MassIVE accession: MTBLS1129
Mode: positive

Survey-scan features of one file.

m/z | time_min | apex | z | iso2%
196.168 | 0.03 | 7.7e4 | - | -
203.223 | 0.27 | 2.9e5 | 1 | 1
129.137 | 0.27 | 7.5e4 | 1 | -
110.008 | 0.31 | 3.1e5 | - | -
128.017 | 0.31 | 1.9e5 | - | -
241.999 | 0.31 | 1.4e5 | 1 | 27
123.037 | 0.31 | 6.8e4 | 1 | 13
223.987 | 0.31 | 1.0e5 | - | -
130.085 | 0.32 | 3.0e5 | 1 | -
147.111 | 0.32 | 6.8e4 | - | -
223.026 | 0.33 | 2.4e5 | - | -
207.051 | 0.33 | 2.4e5 | - | -
359.002 | 0.33 | 1.3e5 | - | -
191.075 | 0.33 | 1.1e5 | 1 | -
343.026 | 0.33 | 1.0e5 | - | -
274.873 | 0.33 | 2.0e5 | - | -
122.924 | 0.33 | 1.7e5 | - | -
258.900 | 0.33 | 1.5e5 | - | -
206.886 | 0.33 | 1.2e5 | - | -
478.836 | 0.33 | 1.1e5 | - | -
410.849 | 0.33 | 9.0e4 | 1 | -
494.813 | 0.33 | 9.0e4 | - | -
190.911 | 0.33 | 8.5e4 | - | -
394.876 | 0.33 | 6.7e4 | - | -
251.029 | 0.34 | 1.6e5 | - | -
235.056 | 0.34 | 1.6e5 | - | -
296.066 | 0.35 | 3.8e5 | 1 | -
222.028 | 0.35 | 1.5e5 | - | -
104.106 | 0.35 | 1.3e6 | 1 | -
175.119 | 0.35 | 1.1e6 | 1 | -
203.051 | 0.35 | 1.3e5 | 1 | -
206.054 | 0.35 | 8.1e4 | - | -
184.072 | 0.36 | 1.9e6 | 1 | 1
258.110 | 0.36 | 1.1e6 | 1 | -
291.129 | 0.36 | 8.5e4 | - | -
162.112 | 0.36 | 1.3e6 | 1 | -
130.048 | 0.36 | 2.7e5 | 1 | -
148.059 | 0.36 | 8.1e4 | 1 | -
98.983 | 0.37 | 2.5e5 | - | -
118.086 | 0.37 | 4.1e5 | 1 | -
365.107 | 0.37 | 7.1e4 | - | -
132.077 | 0.38 | 1.9e6 | 1 | -
203.149 | 0.38 | 4.1e5 | 1 | -
90.053 | 0.38 | 9.4e4 | - | -
146.115 | 0.38 | 6.9e4 | - | -
287.246 | 0.38 | 3.9e5 | - | -
427.099 | 0.38 | 2.9e5 | 1 | 6
116.069 | 0.38 | 1.3e5 | 1 | -
465.052 | 0.38 | 9.9e4 | 1 | 14
134.116 | 0.39 | 2.4e5 | 1 | -
144.100 | 0.40 | 2.4e5 | 1 | -
160.131 | 0.40 | 1.2e5 | 1 | -
204.123 | 0.42 | 4.6e5 | 1 | -
177.958 | 0.43 | 1.1e5 | - | -
125.984 | 0.51 | 7.5e4 | - | -
214.918 | 0.52 | 1.1e6 | - | -
84.958 | 0.52 | 1.1e6 | - | -
298.043 | 0.52 | 1.2e5 | - | -
232.928 | 0.52 | 1.1e5 | - | -
279.094 | 0.52 | 7.1e4 | - | -
113.036 | 0.54 | 1.3e5 | - | -
169.037 | 0.56 | 2.2e5 | - | -
219.020 | 0.56 | 1.6e5 | - | -
174.992 | 0.56 | 1.4e5 | 1 | -
204.126 | 0.56 | 8.4e5 | 1 | 1
123.058 | 0.58 | 1.1e6 | 1 | -
133.033 | 0.58 | 2.1e5 | - | -
150.059 | 0.58 | 7.8e4 | 1 | -
137.049 | 0.60 | 3.8e6 | 1 | -
159.029 | 0.60 | 2.0e5 | 1 | -
137.320 | 0.60 | 1.1e5 | - | -
220.999 | 0.61 | 1.7e5 | 1 | 2
119.037 | 0.61 | 1.2e5 | - | -
153.044 | 0.69 | 9.8e5 | - | -
348.072 | 0.69 | 1.3e5 | 1 | 2
248.152 | 0.71 | 8.4e4 | - | -
202.183 | 0.76 | 1.8e5 | 1 | -
329.031 | 0.83 | 1.1e5 | 1 | -
267.059 | 0.84 | 2.6e5 | 1 | 1
136.078 | 0.86 | 5.6e5 | 1 | -
123.046 | 0.86 | 2.1e5 | 1 | -
119.051 | 0.86 | 2.0e5 | 1 | -
147.046 | 0.86 | 1.5e5 | 1 | 1
165.057 | 0.86 | 3.8e5 | 1 | -
182.084 | 0.86 | 3.2e5 | 1 | -
132.104 | 1.00 | 8.9e4 | 1 | -
216.056 | 1.00 | 7.8e4 | 1 | -
214.918 | 1.02 | 1.2e6 | - | -
84.959 | 1.02 | 1.2e6 | - | -
186.922 | 1.02 | 2.5e5 | - | -
298.043 | 1.02 | 1.2e5 | - | -
307.084 | 1.05 | 1.2e5 | 2 | -
268.107 | 1.26 | 2.4e5 | - | -
136.062 | 1.26 | 8.1e4 | 1 | -
152.058 | 1.47 | 1.9e5 | 1 | -
291.070 | 1.47 | 4.5e5 | 1 | 1
137.047 | 1.48 | 1.1e6 | 1 | -
559.150 | 1.48 | 5.3e5 | 1 | 3
307.044 | 1.48 | 1.2e5 | 1 | -
214.918 | 1.52 | 1.2e6 | - | -
